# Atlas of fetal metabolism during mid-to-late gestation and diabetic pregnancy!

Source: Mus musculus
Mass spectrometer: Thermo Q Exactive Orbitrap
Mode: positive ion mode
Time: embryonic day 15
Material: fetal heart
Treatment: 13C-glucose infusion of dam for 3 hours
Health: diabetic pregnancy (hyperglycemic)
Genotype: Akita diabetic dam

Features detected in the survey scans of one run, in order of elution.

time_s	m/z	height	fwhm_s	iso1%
434	184.073	2.1e5	25	-
434	508.139	1.8e5	12	-
434	98.984	1.6e5	22	-
434	383.086	1.6e5	25	-
434	98.982	5.4e4	22	-
434	104.106	4.0e4	22	-
438	633.154	2.2e5	9	-
438	258.076	1.8e5	25	-
438	90.065	1.7e5	22	-
438	523.047	1.5e5	35	-
438	398.033	1.5e5	13	-
438	258.440	1.2e5	22	-
438	72.056	9.5e4	9	-
438	86.061	9.4e4	28	-
438	102.128	8.6e4	22	-
438	90.078	6.6e4	19	-
438	284.080	6.2e4	28	-
438	114.055	5.5e4	22	-
441	773.076	1.6e5	28	-
441	126.016	1.6e5	19	-
441	90.046	1.6e5	25	-
441	90.064	1.5e5	22	-
441	257.080	1.0e5	19	-
441	198.124	6.3e4	22	-
441	91.052	6.2e4	16	-
441	273.018	5.3e4	28	-
444	87.079	1.4e5	22	-
444	72.056	1.4e5	13	-
444	840.141	1.4e5	16	-
444	90.033	6.2e4	28	-
444	468.109	5.3e4	16	-
444	204.117	4.4e4	40	-
447	218.079	2.1e5	22	-
447	258.224	1.1e5	34	-
447	751.093	8.9e4	22	-
447	876.107	8.9e4	19	-
447	135.067	8.5e4	109	-
447	126.030	4.6e4	22	-
447	365.204	4.6e4	22	-
447	643.106	3.9e4	19	-
450	167.048	2.2e5	28	-
450	170.058	1.3e5	26	-
450	296.116	1.3e5	53	-
450	312.139	1.0e5	19	-
450	186.107	8.2e4	62	-
450	252.034	6.0e4	13	-
453	147.051	1.7e5	19	-
453	518.092	1.6e5	25	-
453	127.019	1.4e5	22	-
453	393.077	1.1e5	25	-
453	522.120	1.1e5	25	-
453	110.007	9.6e4	16	-
453	212.084	8.2e4	16	-
453	126.029	7.0e4	22	-
453	985.128	4.9e4	13	-
457	101.071	2.1e5	32	-
457	125.984	1.9e5	22	-
457	147.099	1.5e5	22	-
457	73.790	1.2e5	19	-
457	559.158	1.1e5	25	21
457	130.033	1.1e5	19	-
457	92.017	1.0e5	22	-
457	367.150	9.8e4	22	-
457	860.114	9.3e4	16	-
457	278.099	9.1e4	22	-
457	272.091	8.9e4	19	-
457	360.056	8.4e4	19	-
457	136.061	6.3e4	22	-
457	725.196	3.1e4	25	-
457	75.031	2.9e4	13	-
460	110.072	2.2e5	41	-
460	789.130	1.9e5	25	42
460	735.099	1.6e5	22	-
460	321.114	1.3e5	25	-
460	171.076	1.0e5	25	-
460	542.068	6.7e4	22	-
460	582.591	5.6e4	19	-
460	487.067	4.6e4	19	-
460	320.218	4.3e4	19	-
460	772.145	3.9e4	16	-
460	520.085	3.5e4	19	-
460	212.012	3.3e4	16	-
460	73.902	2.9e4	13	-
463	146.092	2.3e5	19	-
463	147.089	2.0e5	19	-
463	147.063	1.8e5	12	-
463	123.056	1.3e5	31	-
463	130.066	1.1e5	29	-
463	914.144	7.7e4	25	61
463	378.115	7.7e4	28	-
463	508.104	5.8e4	13	-
463	131.047	5.4e4	19	-
463	126.032	5.3e4	22	-
463	156.098	5.2e4	47	-
463	173.092	5.0e4	22	-
463	119.090	4.3e4	640	-
463	594.089	3.7e4	13	-
463	617.179	3.3e4	50	-
463	274.086	3.3e4	19	-
463	246.022	2.8e4	12	-
463	102.092	2.7e4	28	-
463	432.237	2.4e4	28	-
466	147.064	2.0e5	28	-
466	147.101	1.9e5	19	-
466	147.090	1.2e5	22	-
466	147.086	1.1e5	22	-
466	144.982	8.1e4	288	-
466	212.105	7.2e4	22	-
466	116.034	4.4e4	19	-
466	426.047	3.0e4	16	-
466	272.171	2.9e4	22	-
466	158.154	2.8e4	28	-
466	248.170	2.3e4	22	-
466	274.122	1.7e4	13	-
469	473.119	2.4e5	22	14
469	238.092	2.1e5	25	16
469	538.104	8.8e4	13	-
469	361.182	8.7e4	19	-
469	169.058	6.8e4	25	-
469	155.042	5.0e4	13	-
469	560.085	4.1e4	13	-
469	323.145	3.6e4	22	-
469	419.109	3.5e4	13	-
469	212.115	3.2e4	16	-
469	550.160	3.2e4	13	-
469	313.175	3.2e4	19	-
469	377.122	3.1e4	19	-
469	212.137	2.8e4	25	-
469	428.176	2.3e4	16	-
469	219.047	2.2e4	16	-
469	228.123	2.1e4	16	-
472	168.032	1.4e5	28	-
472	397.094	1.2e5	16	-
472	220.081	1.2e5	22	17
472	268.102	1.1e5	28	22
472	434.143	9.4e4	16	-
472	157.074	6.4e4	50	-
472	420.128	5.5e4	16	-
472	282.099	5.1e4	63	-
472	435.071	4.6e4	16	-
472	657.274	3.4e4	16	-
472	244.112	2.9e4	19	-
472	344.148	2.9e4	16	-
472	112.051	2.8e4	19	-
472	326.108	2.7e4	16	-
472	212.055	2.4e4	13	-
472	250.051	1.9e4	13	-
475	295.113	2.3e5	25	-
475	301.142	1.3e5	16	-
475	315.158	1.3e5	22	14
475	212.084	9.6e4	47	-
475	212.087	9.6e4	19	-
475	273.075	9.3e4	22	-
475	219.097	7.3e4	16	-
475	266.123	7.0e4	19	-
475	318.129	6.8e4	66	-
475	245.113	6.5e4	25	-
475	288.127	5.0e4	13	-
475	333.168	4.5e4	31	-
475	87.045	3.2e4	16	-
479	148.053	2.3e5	21	-
479	575.142	2.1e5	18	38
479	148.014	1.2e5	31	-
479	148.047	9.3e4	28	-
479	293.091	8.8e4	25	-
479	252.053	5.4e4	25	-
479	393.117	5.3e4	18	-
479	581.162	5.3e4	16	-
479	105.074	5.2e4	28	-
479	265.023	4.4e4	19	-
479	276.084	4.4e4	22	-
479	499.162	4.3e4	31	-
479	427.151	3.8e4	18	-
479	164.067	2.9e4	19	-
479	135.101	2.8e4	25	-
479	72.018	2.1e4	18	-
482	722.195	1.6e5	18	41
482	441.148	1.6e5	21	22
482	305.101	1.4e5	28	-
482	503.130	1.4e5	18	-
482	148.050	8.6e4	31	-
482	597.124	7.6e4	18	-
482	315.080	7.3e4	15	-
482	491.157	5.8e4	25	-
482	296.090	5.1e4	25	-
482	309.087	4.8e4	28	-
482	170.039	4.2e4	15	-
482	790.197	4.2e4	15	-
482	203.114	3.7e4	12	-
485	184.092	2.3e5	18	-
485	758.207	1.7e5	15	38
485	184.036	1.4e5	18	-
485	252.108	7.3e4	28	-
485	425.044	7.0e4	28	-
485	152.049	5.5e4	12	-
485	363.106	5.4e4	12	-
485	131.034	4.9e4	25	-
485	238.045	4.8e4	28	-
485	288.024	4.7e4	12	-
485	156.056	3.7e4	37	-
485	164.091	3.4e4	34	-
485	316.076	3.3e4	25	-
488	148.108	2.2e5	25	15
488	98.984	1.8e5	22	-
488	477.161	1.7e5	19	-
488	88.113	1.3e5	19	-
488	331.126	9.6e4	22	-
488	148.070	8.3e4	28	-
488	264.047	7.8e4	44	-
488	764.228	6.1e4	25	-
488	780.188	6.0e4	19	-
488	474.151	5.0e4	12	-
488	686.196	4.9e4	19	-
488	175.108	4.5e4	15	-
488	152.071	4.1e4	25	-
488	166.107	3.7e4	69	-
488	150.075	3.5e4	15	-
488	297.120	3.2e4	38	-
488	257.149	2.8e4	63	-
491	125.000	2.2e5	19	-
491	149.058	2.1e5	25	-
491	654.206	1.2e5	19	-
491	164.074	1.1e5	19	-
491	351.109	9.9e4	22	-
491	246.079	9.1e4	34	-
491	263.049	8.3e4	34	-
491	86.096	7.5e4	19	-
491	339.142	7.2e4	22	-
491	339.107	6.2e4	19	-
491	457.109	5.3e4	25	-
491	80.973	4.3e4	22	-
491	124.097	3.9e4	22	-
491	298.096	3.6e4	53	-
491	98.982	3.1e4	21	-
491	91.784	2.8e4	12	-
491	284.043	2.7e4	25	-
494	184.110	2.3e5	16	-
494	359.168	1.6e5	19	-
494	184.272	1.6e5	22	-
494	148.084	1.1e5	22	-
494	582.210	8.1e4	13	-
494	515.105	6.6e4	19	-
494	499.143	6.6e4	19	-
494	150.047	4.8e4	28	-
494	71.073	4.2e4	19	-
494	262.043	3.9e4	31	-
494	151.068	3.6e4	31	-
494	156.042	3.1e4	19	-
494	161.128	2.9e4	34	-
497	222.029	2.3e5	19	-
497	389.121	1.6e5	16	-
497	325.119	1.4e5	19	30
497	421.112	1.0e5	25	-
497	297.588	7.5e4	13	-
497	185.102	6.1e4	16	-
497	283.282	5.4e4	148	-
497	417.142	3.7e4	16	-
497	177.100	2.9e4	16	-
497	154.044	2.6e4	521	-
500	381.103	2.2e5	16	-
500	170.042	1.9e5	22	-
500	360.150	1.4e5	53	35
500	212.060	1.1e5	78	-
500	336.140	9.3e4	22	-
500	198.085	8.9e4	9	-
500	274.103	7.9e4	22	-
500	134.027	6.1e4	13	-
500	319.119	6.0e4	26	-
500	284.032	5.5e4	16	-
500	384.115	5.3e4	22	-
500	331.069	4.7e4	28	-
500	219.097	4.4e4	16	-
500	285.119	4.4e4	12	-
500	134.060	3.9e4	13	-
500	227.223	3.8e4	25	-
504	198.037	2.4e5	19	-
504	144.066	1.3e5	19	-
504	339.092	1.2e5	16	23
504	250.051	9.6e4	19	-
504	428.178	7.3e4	29	-
504	358.122	6.3e4	16	-
504	134.050	5.6e4	16	-
504	490.176	4.6e4	41	-
504	279.686	3.3e4	19	-
504	74.024	3.3e4	22	-
504	221.113	2.9e4	19	-
504	111.056	2.3e4	111	-
507	116.034	1.9e5	22	12
507	156.027	1.7e5	13	-
507	88.040	1.7e5	22	-
507	365.105	1.4e5	22	16
507	340.028	8.4e4	29	-
507	378.069	8.1e4	13	-
507	511.096	7.1e4	16	-
507	126.103	6.5e4	22	-
507	271.104	4.9e4	19	-
507	357.122	4.5e4	26	-
507	320.074	4.0e4	13	-
507	214.011	3.8e4	13	-
507	220.081	3.3e4	19	-
507	148.004	3.2e4	19	-
507	158.081	3.2e4	172	-
507	135.042	3.1e4	19	-
507	247.092	2.8e4	25	-
507	321.092	2.3e4	19	-
507	212.022	2.3e4	22	-
507	259.059	2.1e4	13	-
507	193.095	2.0e4	13	-
507	330.073	1.9e4	13	-
510	560.079	2.1e5	19	17
510	195.003	1.6e5	16	-
510	306.058	1.4e5	16	-
510	212.105	8.7e4	41	-
510	476.161	6.7e4	16	-
510	178.009	6.4e4	16	-
510	134.050	5.7e4	16	-
510	356.087	4.7e4	22	-
510	302.063	4.5e4	19	-
510	345.132	4.0e4	22	-
510	456.201	3.7e4	16	-
510	433.076	3.5e4	13	-
510	582.061	3.4e4	13	-
510	280.103	3.3e4	25	-
510	328.125	2.9e4	16	-
510	249.108	2.7e4	22	-
510	270.100	2.7e4	13	-
510	304.100	2.6e4	13	-
510	308.064	2.5e4	13	-
510	187.019	2.0e4	16	-
510	248.170	1.6e4	181	-
510	198.124	1.4e4	153	-
513	282.118	9.9e4	19	-
513	212.064	8.2e4	22	-
513	190.047	6.2e4	19	-
513	292.102	5.6e4	19	-
513	306.075	5.0e4	22	-
513	245.061	4.4e4	22	-
513	134.004	3.9e4	19	-
513	176.031	3.8e4	22	-
513	168.029	3.8e4	45	-
513	316.133	3.7e4	16	-
513	255.009	2.6e4	19	-
513	417.091	2.1e4	13	-
513	322.020	2.0e4	26	-
513	791.153	1.6e4	13	-
513	288.065	1.3e4	13	-
516	561.197	1.6e5	19	33
516	431.072	1.1e5	19	-
516	306.093	8.4e4	35	-
516	136.097	7.3e4	22	-
516	741.126	5.3e4	13	-
516	212.053	4.7e4	32	-
516	345.080	4.1e4	16	-
516	406.038	3.9e4	13	-
516	164.055	3.4e4	19	-
516	343.123	2.4e4	22	-
516	567.217	2.4e4	19	-
516	359.096	2.0e4	19	-
516	312.002	2.0e4	16	-
516	112.051	1.8e4	35	-
516	445.112	1.8e4	19	-
516	263.087	1.6e4	16	-
516	267.082	1.5e4	22	-
516	252.144	1.3e4	160	-
516	211.848	1.2e4	35	-
516	280.162	1.0e4	19	-
520	395.109	1.7e5	19	11
520	212.084	1.1e5	149	-
520	205.082	1.1e5	23	-
520	325.043	1.0e5	19	-
520	450.018	8.3e4	23	-
520	384.056	6.8e4	16	-
520	249.999	4.1e4	19	-
520	211.962	3.8e4	13	-
520	212.115	3.7e4	32	-
520	210.061	2.9e4	19	-
520	533.056	2.3e4	16	-
520	152.093	2.1e4	145	-
520	342.069	2.1e4	16	-
520	568.137	2.1e4	13	-
520	299.054	2.1e4	26	-
520	175.083	2.0e4	16	-
520	470.144	1.9e4	26	-
520	244.190	1.5e4	436	-
520	192.050	1.4e4	16	-
520	256.007	1.2e4	13	-
523	819.124	2.1e5	16	31
523	290.020	1.9e5	19	-
523	639.072	1.6e5	16	22
523	445.060	1.5e5	19	-
523	300.038	1.5e5	26	9
523	216.014	1.1e5	23	-
523	630.071	1.1e5	23	21
523	317.065	1.1e5	26	-
523	634.114	1.1e5	13	-
523	213.040	1.0e5	16	-
523	483.045	6.5e4	16	-
523	282.028	6.4e4	26	-
523	318.049	5.8e4	26	-
523	841.106	5.4e4	19	-
